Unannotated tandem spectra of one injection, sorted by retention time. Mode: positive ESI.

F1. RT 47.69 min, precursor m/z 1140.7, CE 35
#mz|rel. int. (%)
1124.8|3
1123.7|10
1122.7|20
1121.7|37
1111.6|3
1084.7|7
1083.7|27
1082.7|60
1081.7|100
1054.7|3
1053.6|3
1011.7|3
1010.6|5
914.5|2

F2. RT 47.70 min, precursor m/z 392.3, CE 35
#mz|rel. int. (%)
280.0|4
279.0|30
260.6|14
168.1|2
167.0|22
150.1|8
149.0|100

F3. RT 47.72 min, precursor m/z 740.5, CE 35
#mz|rel. int. (%)
600.6|29
599.5|100

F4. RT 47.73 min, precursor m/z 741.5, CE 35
#mz|rel. int. (%)
601.5|6
600.5|36
599.5|100

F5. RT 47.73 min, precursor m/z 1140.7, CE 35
#mz|rel. int. (%)
1124.9|3
1123.8|10
1122.7|23
1121.7|42
1111.7|4
1084.7|5
1083.7|22
1082.7|67
1081.6|100
1054.7|3
1053.7|3
1011.8|2
1010.8|4

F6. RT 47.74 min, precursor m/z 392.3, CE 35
#mz|rel. int. (%)
280.1|3
279.0|29
260.6|12
167.1|25
150.1|9
149.1|100

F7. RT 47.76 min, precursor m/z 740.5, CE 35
#mz|rel. int. (%)
600.5|33
599.5|100

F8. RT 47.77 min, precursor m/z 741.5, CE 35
#mz|rel. int. (%)
601.5|5
600.5|40
599.5|100

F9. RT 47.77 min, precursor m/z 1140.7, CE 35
#mz|rel. int. (%)
1124.7|3
1123.7|10
1122.7|23
1121.7|37
1084.7|7
1083.7|19
1082.7|61
1081.7|100
1053.8|3
1011.6|3
1010.6|5

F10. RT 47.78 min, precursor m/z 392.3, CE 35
#mz|rel. int. (%)
280.0|4
279.0|27
260.7|9
260.0|3
167.0|21
150.1|8
149.1|100

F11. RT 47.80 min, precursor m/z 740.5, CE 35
#mz|rel. int. (%)
600.4|28
599.5|100

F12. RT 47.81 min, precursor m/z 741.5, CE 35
#mz|rel. int. (%)
601.6|5
600.5|39
599.5|100

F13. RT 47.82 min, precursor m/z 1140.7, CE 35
#mz|rel. int. (%)
1123.8|8
1122.7|22
1121.7|35
1112.4|2
1111.5|3
1084.8|5
1083.7|20
1082.7|50
1081.7|100
1053.6|3
1010.6|4
879.6|2

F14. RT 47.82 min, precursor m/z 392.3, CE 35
#mz|rel. int. (%)
280.0|5
279.0|26
260.7|10
260.0|3
167.1|25
150.1|7
149.1|100

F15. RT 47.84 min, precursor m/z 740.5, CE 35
#mz|rel. int. (%)
600.5|32
599.5|100

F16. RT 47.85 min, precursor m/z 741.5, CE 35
#mz|rel. int. (%)
601.5|6
600.5|42
599.5|100

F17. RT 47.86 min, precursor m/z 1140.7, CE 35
#mz|rel. int. (%)
1123.6|8
1122.7|25
1121.7|37
1111.7|4
1084.8|7
1083.7|24
1082.7|63
1081.7|100
1054.7|3
1053.7|4
1011.6|3
1010.6|3

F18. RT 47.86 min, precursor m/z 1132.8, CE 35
#mz|rel. int. (%)
1102.6|3
1101.5|100
1043.5|2

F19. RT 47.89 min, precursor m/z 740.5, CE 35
#mz|rel. int. (%)
600.5|29
599.5|100

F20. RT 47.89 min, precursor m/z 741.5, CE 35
#mz|rel. int. (%)
601.5|7
600.5|40
599.5|100

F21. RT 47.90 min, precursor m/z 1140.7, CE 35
#mz|rel. int. (%)
1124.9|3
1123.7|11
1122.7|24
1121.7|33
1111.7|3
1084.7|5
1083.7|20
1082.7|54
1081.7|100
1053.9|2
1011.7|3
1010.6|5

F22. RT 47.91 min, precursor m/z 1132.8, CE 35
#mz|rel. int. (%)
1102.6|3
1101.5|100
1083.5|2
1043.4|3
665.3|5

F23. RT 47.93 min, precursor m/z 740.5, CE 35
#mz|rel. int. (%)
600.5|30
599.5|100

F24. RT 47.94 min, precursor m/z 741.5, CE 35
#mz|rel. int. (%)
601.5|6
600.5|42
599.5|100

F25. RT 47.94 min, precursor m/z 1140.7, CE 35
#mz|rel. int. (%)
1124.8|3
1123.8|9
1122.7|23
1121.7|38
1111.7|3
1084.7|5
1083.7|24
1082.7|54
1081.7|100
1054.6|3
1053.6|4
1010.6|3

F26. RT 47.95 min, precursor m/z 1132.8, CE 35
#mz|rel. int. (%)
1102.6|2
1101.4|100
1043.5|7
892.3|2
665.5|3

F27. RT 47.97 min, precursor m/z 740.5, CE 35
#mz|rel. int. (%)
600.6|29
599.5|100

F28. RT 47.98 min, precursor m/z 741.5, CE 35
#mz|rel. int. (%)
601.6|6
600.5|39
599.5|100

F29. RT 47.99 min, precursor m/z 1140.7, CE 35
#mz|rel. int. (%)
1124.8|3
1123.7|11
1122.7|24
1121.7|43
1112.7|2
1111.7|3
1084.7|6
1083.7|29
1082.7|58
1081.7|100
1053.7|2
1011.5|3
1010.6|5

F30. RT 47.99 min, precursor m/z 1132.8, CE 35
#mz|rel. int. (%)
1102.3|2
1101.5|100
1043.3|4
665.4|4

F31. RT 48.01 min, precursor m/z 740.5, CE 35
#mz|rel. int. (%)
600.6|30
599.5|100

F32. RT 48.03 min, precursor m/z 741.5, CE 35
#mz|rel. int. (%)
601.6|6
600.5|39
599.5|100

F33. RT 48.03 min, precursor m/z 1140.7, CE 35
#mz|rel. int. (%)
1124.8|3
1123.7|8
1122.7|21
1121.7|34
1111.7|2
1084.7|5
1083.7|21
1082.7|58
1081.7|100
1054.7|3
1053.6|3
1010.6|4

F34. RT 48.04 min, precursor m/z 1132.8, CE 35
#mz|rel. int. (%)
1102.5|3
1101.5|100
665.4|5

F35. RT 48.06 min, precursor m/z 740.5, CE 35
#mz|rel. int. (%)
600.5|32
599.5|100

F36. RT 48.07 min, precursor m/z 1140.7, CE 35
#mz|rel. int. (%)
1124.7|2
1123.7|9
1122.7|23
1121.7|39
1111.7|3
1084.7|6
1083.7|20
1082.7|53
1081.7|100
1054.7|3
1053.7|3
1010.7|4

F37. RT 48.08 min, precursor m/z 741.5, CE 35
#mz|rel. int. (%)
601.5|6
600.5|38
599.5|100

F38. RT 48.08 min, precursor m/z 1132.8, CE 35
#mz|rel. int. (%)
1102.5|3
1101.4|100
1083.6|3
1043.5|6

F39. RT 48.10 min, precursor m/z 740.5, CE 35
#mz|rel. int. (%)
600.5|30
599.5|100

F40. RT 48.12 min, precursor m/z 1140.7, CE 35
#mz|rel. int. (%)
1123.7|9
1122.7|22
1121.7|40
1111.6|2
1084.7|6
1083.7|23
1082.7|56
1081.6|100
1054.7|2
1053.7|3
1011.6|2
1010.6|5
914.6|3

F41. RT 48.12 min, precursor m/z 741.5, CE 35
#mz|rel. int. (%)
601.6|6
600.5|36
599.5|100

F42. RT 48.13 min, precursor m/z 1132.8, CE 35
#mz|rel. int. (%)
1102.5|4
1101.5|100
1043.6|4
892.5|3

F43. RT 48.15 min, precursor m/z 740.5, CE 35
#mz|rel. int. (%)
600.6|28
599.5|100

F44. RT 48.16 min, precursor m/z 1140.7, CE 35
#mz|rel. int. (%)
1124.8|3
1123.7|9
1122.7|20
1121.7|37
1111.6|2
1084.7|5
1083.7|22
1082.7|53
1081.7|100
1053.6|4
1011.6|2
1010.7|4

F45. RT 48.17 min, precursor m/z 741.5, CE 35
#mz|rel. int. (%)
601.5|5
600.5|42
599.5|100

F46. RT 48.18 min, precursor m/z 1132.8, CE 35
#mz|rel. int. (%)
1102.2|3
1101.4|100
1043.5|6
665.5|2

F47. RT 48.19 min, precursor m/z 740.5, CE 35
#mz|rel. int. (%)
600.6|27
599.5|100
596.6|2

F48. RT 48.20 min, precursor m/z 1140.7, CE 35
#mz|rel. int. (%)
1123.7|8
1122.7|23
1121.7|38
1111.7|2
1084.7|5
1083.6|23
1082.6|50
1081.7|100
1053.6|3
1012.7|2
1010.6|7

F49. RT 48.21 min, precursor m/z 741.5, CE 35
#mz|rel. int. (%)
601.5|7
600.5|37
599.5|100

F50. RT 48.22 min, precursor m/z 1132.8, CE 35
#mz|rel. int. (%)
1101.5|100
1083.5|2
1043.5|6
665.5|3

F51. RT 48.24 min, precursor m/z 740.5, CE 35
#mz|rel. int. (%)
600.5|35
599.5|100
596.5|2
595.5|2

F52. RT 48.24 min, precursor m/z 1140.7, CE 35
#mz|rel. int. (%)
1124.8|3
1123.6|9
1122.7|20
1121.7|41
1111.8|3
1084.7|7
1083.7|24
1082.7|55
1081.7|100
1054.7|3
1053.7|3
1011.7|3
1010.6|4

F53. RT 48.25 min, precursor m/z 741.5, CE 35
#mz|rel. int. (%)
601.5|5
600.5|42
599.5|100

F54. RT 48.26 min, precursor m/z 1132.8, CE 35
#mz|rel. int. (%)
1101.5|100
1083.7|2
1043.5|4
665.4|4

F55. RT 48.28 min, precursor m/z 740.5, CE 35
#mz|rel. int. (%)
600.6|31
599.5|100
596.5|2
595.5|2

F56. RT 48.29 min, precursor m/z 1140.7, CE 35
#mz|rel. int. (%)
1124.8|3
1123.7|9
1122.7|21
1121.7|40
1111.7|3
1084.8|7
1083.6|24
1082.7|57
1081.7|100
1053.8|4
1011.6|2
1010.5|5
879.6|2

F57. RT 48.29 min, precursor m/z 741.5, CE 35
#mz|rel. int. (%)
601.5|7
600.5|39
599.5|100

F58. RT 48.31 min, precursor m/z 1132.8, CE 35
#mz|rel. int. (%)
1102.6|3
1101.4|100
1083.6|2
1043.5|4

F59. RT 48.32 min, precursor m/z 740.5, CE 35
#mz|rel. int. (%)
600.5|32
599.5|100
596.6|4

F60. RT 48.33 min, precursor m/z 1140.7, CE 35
#mz|rel. int. (%)
1123.7|12
1122.7|21
1121.7|41
1112.7|2
1111.7|4
1084.7|6
1083.7|23
1082.7|57
1081.7|100
1054.7|2
1053.6|4
1011.6|3
1010.6|6

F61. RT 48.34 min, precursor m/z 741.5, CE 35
#mz|rel. int. (%)
601.6|6
600.5|36
599.5|100

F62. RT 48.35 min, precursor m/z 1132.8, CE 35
#mz|rel. int. (%)
1102.6|3
1101.5|100
1043.5|4
665.4|5

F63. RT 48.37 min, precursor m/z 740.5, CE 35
#mz|rel. int. (%)
600.6|30
599.5|100
596.5|2

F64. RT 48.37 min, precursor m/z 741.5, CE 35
#mz|rel. int. (%)
601.6|6
600.5|40
599.5|100

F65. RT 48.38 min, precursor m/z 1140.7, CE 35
#mz|rel. int. (%)
1124.9|2
1123.8|9
1122.7|22
1121.7|36
1111.7|2
1084.8|6
1083.7|20
1082.7|55
1081.6|100
1054.7|2
1053.6|2
1011.6|3
1010.7|5

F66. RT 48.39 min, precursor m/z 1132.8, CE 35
#mz|rel. int. (%)
1101.5|100
1083.8|2
1043.5|3
665.6|2

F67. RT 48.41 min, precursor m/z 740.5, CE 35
#mz|rel. int. (%)
600.5|33
599.5|100
596.5|3

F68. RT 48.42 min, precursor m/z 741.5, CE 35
#mz|rel. int. (%)
601.5|7
600.5|36
599.5|100

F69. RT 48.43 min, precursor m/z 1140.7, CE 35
#mz|rel. int. (%)
1124.8|3
1123.7|8
1122.6|22
1121.7|39
1111.6|2
1084.7|5
1083.7|19
1082.7|51
1081.7|100
1053.6|3
1011.6|3
1010.6|4

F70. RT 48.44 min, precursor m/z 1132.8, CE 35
#mz|rel. int. (%)
1102.4|3
1101.5|100
1083.7|2
1043.5|5
665.3|3

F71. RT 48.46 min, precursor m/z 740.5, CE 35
#mz|rel. int. (%)
600.5|32
599.5|100
596.5|3

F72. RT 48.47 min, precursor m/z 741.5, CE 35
#mz|rel. int. (%)
601.6|5
600.5|42
599.5|100

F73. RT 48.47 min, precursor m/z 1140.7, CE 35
#mz|rel. int. (%)
1124.8|2
1123.7|8
1122.7|25
1121.7|36
1111.8|2
1084.7|6
1083.7|23
1082.7|49
1081.7|100
1053.7|4
1011.6|3
1010.5|4

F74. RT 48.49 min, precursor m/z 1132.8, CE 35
#mz|rel. int. (%)
1102.5|3
1101.5|100
1043.5|4

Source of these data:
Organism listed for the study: Solanum melongena
Instrument: LTQ-FT (Thermo Fisher Scientific)
Run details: cultivar: Senryounigou; organism: Solanum melongena; tissue: fruit
Study: Comparison of metabolites among eggplant fruit tissues
